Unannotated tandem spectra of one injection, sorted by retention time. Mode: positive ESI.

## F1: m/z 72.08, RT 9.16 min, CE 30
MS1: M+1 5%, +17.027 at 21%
53.0395/2, 55.0552/72, 56.0504/2, 56.0585/2, 57.0582/26, 72.0817/100

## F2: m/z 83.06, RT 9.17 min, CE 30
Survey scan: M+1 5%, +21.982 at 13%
53.4287/21, 56.0506/24, 60.3060/20, 70.3265/22, 83.0612/100

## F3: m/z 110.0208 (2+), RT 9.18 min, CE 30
72.9378/4, 76.5161/7, 85.5213/5, 87.0049/100, 87.5063/6, 96.0102/29, 97.0103/4, 98.5128/5, 113.9643/25, 131.9747/18

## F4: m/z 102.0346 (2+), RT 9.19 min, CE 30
56.9659/100, 58.5056/11, 59.0614/14, 60.0454/58, 67.5108/29, 76.5161/40, 79.0188/38, 85.5213/8, 88.0241/50, 97.0293/8

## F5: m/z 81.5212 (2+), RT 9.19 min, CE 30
56.9659/100, 57.2258/94, 99.1668/81, 109.7441/90, 120.1177/90, 136.4697/85

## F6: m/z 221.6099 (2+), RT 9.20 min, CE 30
66.0845/8, 90.9775/100, 111.9688/16, 154.0458/10, 157.9745/31, 162.0554/52, 198.9776/8, 201.0969/29, 210.1026/17, 389.4088/9

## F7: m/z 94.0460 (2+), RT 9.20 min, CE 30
59.5220/11, 68.5271/15, 71.0298/100, 71.5304/15, 72.0287/10, 80.0350/66, 80.5355/11, 81.0336/7, 82.5377/8, 100.0248/4

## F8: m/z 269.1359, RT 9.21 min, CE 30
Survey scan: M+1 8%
58.0726/13, 90.5487/13, 96.1016/13, 99.6733/13, 269.1367/100

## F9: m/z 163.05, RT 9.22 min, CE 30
80.9458/8, 84.9605/6, 100.0252/10, 116.9667/44, 118.0354/11, 138.9861/6, 139.9823/100, 140.0302/49, 140.9828/8, 163.0463/33

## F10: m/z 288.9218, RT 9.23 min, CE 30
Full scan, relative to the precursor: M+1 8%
54.6355/3, 59.3112/3, 90.9773/100, 187.7835/4

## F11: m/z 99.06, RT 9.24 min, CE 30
56.9657/19, 57.0457/100, 83.0136/5, 88.0503/3

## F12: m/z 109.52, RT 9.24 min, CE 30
72.9380/3, 77.9993/3, 86.0071/5, 87.0049/100, 90.9484/2, 96.0102/31

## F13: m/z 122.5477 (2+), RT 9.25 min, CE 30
56.9657/34, 58.5054/5, 67.5106/16, 70.0133/6, 76.5159/14, 79.0186/63, 88.0239/100, 88.5257/5, 97.0291/11, 99.5316/5

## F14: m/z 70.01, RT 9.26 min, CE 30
55.5521/100

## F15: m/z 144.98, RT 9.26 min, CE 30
62.9299/5, 72.0817/3, 81.0151/4, 84.9605/5, 90.0203/5, 97.0083/8, 121.9666/29, 122.0196/100

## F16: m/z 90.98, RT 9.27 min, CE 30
51.9005/12, 56.9657/100, 67.5107/21, 76.5159/79, 78.2399/12

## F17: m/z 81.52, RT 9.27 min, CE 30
50.3396/17, 56.9657/100, 66.4591/17, 76.5159/33

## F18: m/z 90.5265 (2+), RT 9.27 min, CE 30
54.5308/12, 56.9658/100, 65.6913/11, 76.5157/72, 88.0235/13, 104.9743/14

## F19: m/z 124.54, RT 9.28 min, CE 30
56.9656/6, 58.9617/6, 60.9586/45, 72.0096/4, 80.0167/9, 81.0152/72, 88.0239/6, 89.0219/16, 90.0204/100, 99.0255/13

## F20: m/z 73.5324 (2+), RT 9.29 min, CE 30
56.0505/100, 56.0584/50, 57.0345/49, 57.0706/10, 58.0615/14, 59.0021/6, 133.5533/6

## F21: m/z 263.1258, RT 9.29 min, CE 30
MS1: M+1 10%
90.9774/37, 144.1829/8, 147.8641/7, 155.1090/7, 172.1361/8, 263.1256/100

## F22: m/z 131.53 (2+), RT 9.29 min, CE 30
76.5160/54, 85.5211/47, 87.0048/100, 88.0051/52, 88.0239/76, 96.0101/22, 97.0102/81, 97.0291/44, 98.0078/27, 99.5127/28

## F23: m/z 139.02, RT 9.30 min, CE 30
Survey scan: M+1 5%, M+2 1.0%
56.9657/58, 74.0971/78, 97.9919/2, 98.9847/100, 99.0558/4, 114.0892/15, 115.9705/2, 116.9664/12, 116.9949/5

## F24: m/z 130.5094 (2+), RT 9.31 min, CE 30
76.5160/14, 85.5212/15, 87.0048/100, 88.0049/14, 88.0240/23, 96.0101/28, 97.0102/30, 97.0292/18, 98.5128/20, 113.9642/12

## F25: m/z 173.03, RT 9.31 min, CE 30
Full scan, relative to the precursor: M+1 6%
99.0040/7, 107.9506/3, 122.0197/41, 125.9615/9, 130.9666/5, 132.0041/5, 148.9773/32, 149.9415/3, 150.0148/100, 173.0312/3

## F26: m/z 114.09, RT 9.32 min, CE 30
62.0245/3, 71.0299/100, 80.0351/47, 83.0388/2, 96.0817/3, 100.0252/3, 114.0919/20

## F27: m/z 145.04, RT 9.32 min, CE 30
62.9299/6, 72.0815/8, 81.0151/4, 84.9604/5, 90.0203/6, 97.0082/8, 112.1125/2, 121.9665/31, 122.0195/100

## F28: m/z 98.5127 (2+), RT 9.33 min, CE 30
56.9656/19, 57.0456/100, 58.0296/3, 72.0450/3, 87.0043/3, 116.9949/10

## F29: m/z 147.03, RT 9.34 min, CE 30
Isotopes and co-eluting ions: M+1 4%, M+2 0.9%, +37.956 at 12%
64.9281/3, 72.0815/16, 97.0083/5, 112.1123/4, 122.0194/6, 123.9646/22, 124.0150/100, 129.1387/2, 142.0252/31, 147.0309/7

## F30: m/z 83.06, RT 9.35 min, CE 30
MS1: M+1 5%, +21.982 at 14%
54.8335/42, 61.7771/40, 65.0319/47, 66.3859/40, 76.4401/36, 83.0612/100

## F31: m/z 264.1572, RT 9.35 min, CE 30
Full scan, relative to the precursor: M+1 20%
172.9521/31, 190.9633/33, 218.9333/14, 245.1742/15, 264.1558/100

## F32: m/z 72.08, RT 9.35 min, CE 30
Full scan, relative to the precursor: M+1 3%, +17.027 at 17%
53.0394/2, 55.0551/69, 56.0503/3, 56.0585/2, 57.0581/27, 72.0815/100

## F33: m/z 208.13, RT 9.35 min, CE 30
84.9604/100, 102.9707/29, 120.9811/14, 125.9862/12, 138.9914/3, 143.9969/30, 162.0075/7

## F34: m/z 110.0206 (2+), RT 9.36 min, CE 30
76.5159/6, 77.9992/4, 85.5211/5, 87.0048/100, 87.5063/6, 96.0101/33, 97.0102/4, 98.5128/6, 113.9643/26, 131.9746/17

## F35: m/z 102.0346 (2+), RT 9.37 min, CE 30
56.9656/100, 58.5052/11, 59.0611/19, 60.0451/59, 61.0403/8, 67.5106/36, 76.5158/35, 79.0185/32, 88.0237/49, 97.0289/10

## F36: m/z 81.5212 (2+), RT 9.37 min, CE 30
56.9655/100, 58.2796/70, 70.6971/69, 92.1046/92, 105.5410/62, 135.7838/75, 146.9134/66, 151.5671/74

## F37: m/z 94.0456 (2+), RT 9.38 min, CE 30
59.5220/13, 68.5273/10, 71.0299/100, 71.5304/13, 72.0288/9, 80.0351/63, 80.5357/9, 81.0338/6, 82.5378/7, 100.0250/4

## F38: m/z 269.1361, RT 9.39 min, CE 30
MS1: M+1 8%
59.9687/7, 210.1052/7, 212.8765/8, 257.8925/8, 269.1361/100

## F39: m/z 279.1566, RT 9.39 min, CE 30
80.9488/10, 90.9774/8, 95.0084/6, 132.8367/7, 149.0240/12, 164.9306/7, 193.1142/7, 233.9236/7, 279.1573/100

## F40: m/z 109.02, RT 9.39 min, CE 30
72.9380/3, 77.9993/4, 86.0072/10, 87.0050/100, 95.0125/2, 96.0103/27

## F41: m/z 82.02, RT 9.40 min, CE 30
56.0424/69, 56.9658/96, 65.0026/68, 74.0972/100

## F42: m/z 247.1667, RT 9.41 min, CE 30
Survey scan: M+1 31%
59.8785/5, 86.3857/6, 100.8637/6, 111.2827/5, 124.0872/100, 200.9658/10

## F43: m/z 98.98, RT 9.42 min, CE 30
56.9656/13, 57.0457/100, 83.0135/5, 88.0240/4

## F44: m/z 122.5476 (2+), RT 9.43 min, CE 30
56.9658/36, 58.5054/6, 67.5106/15, 70.0134/5, 76.5159/15, 79.0186/64, 88.0239/100, 88.5257/5, 97.0291/11, 99.5316/5

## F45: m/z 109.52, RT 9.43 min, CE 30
72.9379/2, 77.9993/4, 86.0070/4, 87.0048/100, 96.0101/25

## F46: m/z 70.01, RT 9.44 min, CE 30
50.9981/100

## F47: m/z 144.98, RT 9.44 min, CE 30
62.9300/6, 72.0816/3, 81.0151/6, 84.9604/5, 90.0204/8, 97.0084/7, 121.9666/34, 122.0196/100, 144.9827/2

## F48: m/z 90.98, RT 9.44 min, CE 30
56.9658/100, 76.5161/22, 88.0240/23

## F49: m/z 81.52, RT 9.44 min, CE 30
56.9658/100, 60.3121/48, 61.2283/48, 61.4135/58

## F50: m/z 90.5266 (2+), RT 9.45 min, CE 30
52.4813/15, 53.1748/15, 56.9657/100, 59.5903/14, 76.5160/38, 81.6171/15, 83.7487/16, 162.9723/16

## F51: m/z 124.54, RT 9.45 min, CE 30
56.9657/6, 58.9617/5, 60.9585/39, 72.0097/4, 80.0167/7, 81.0151/63, 88.0241/4, 89.0219/11, 90.0203/100, 99.0256/12

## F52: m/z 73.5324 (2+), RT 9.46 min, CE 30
53.4640/5, 56.0504/100, 56.0584/36, 57.0344/69, 57.0707/28, 71.6495/5, 75.7263/5, 90.3072/5, 90.3516/6, 114.4973/5

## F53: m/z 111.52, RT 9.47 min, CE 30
56.9657/90, 60.0452/20, 63.0900/20, 77.0132/23, 87.0046/60, 88.0049/44, 88.0236/92, 97.0101/100, 98.0078/29

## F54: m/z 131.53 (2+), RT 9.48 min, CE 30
76.5160/55, 85.5211/40, 87.0046/100, 88.0049/54, 88.0237/76, 96.0101/23, 97.0102/83, 97.0292/45, 98.0078/26, 99.5128/28

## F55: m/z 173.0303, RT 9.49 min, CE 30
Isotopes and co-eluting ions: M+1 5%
99.0040/7, 107.9510/4, 122.0197/41, 125.9615/9, 130.9665/5, 132.0039/5, 148.9773/30, 150.0148/100, 151.0178/3, 173.0312/5

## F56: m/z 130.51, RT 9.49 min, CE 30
56.9657/4, 60.0453/4, 77.9995/4, 87.0049/100, 88.0049/18, 88.0240/22, 96.0102/21, 97.0102/27, 97.0292/14, 113.9643/12

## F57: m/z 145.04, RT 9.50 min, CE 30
62.9298/6, 72.0815/8, 81.0149/3, 84.9604/4, 90.0202/8, 97.0081/7, 121.9664/34, 122.0194/100

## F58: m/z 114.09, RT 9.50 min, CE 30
62.0244/3, 69.0706/2, 71.0297/100, 80.0349/46, 89.0400/2, 91.0015/3, 96.0812/3, 100.0247/2, 114.0916/17

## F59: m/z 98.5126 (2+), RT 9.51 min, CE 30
56.0505/2, 56.9658/16, 57.0457/100, 58.0297/3, 71.0500/3, 72.0454/3, 87.0049/2, 116.9952/8

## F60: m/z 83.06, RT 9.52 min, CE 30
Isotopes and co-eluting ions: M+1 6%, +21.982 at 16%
56.0503/38, 60.9881/23, 68.9832/21, 77.0093/23, 83.0612/100

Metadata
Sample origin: Zea mays
Mass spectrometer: Thermo Q Exactive Orbitrap
This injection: treatment: control temperature (normal day / normal night); material: Maize kernel; method: positive mode; time: 16 days after pollination; chromatography: Reversed phase; ACE Excel 2 C18-PFP (100 x 2.1mm, 2um)
Data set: 2014 Biotron Experiment Metabolites
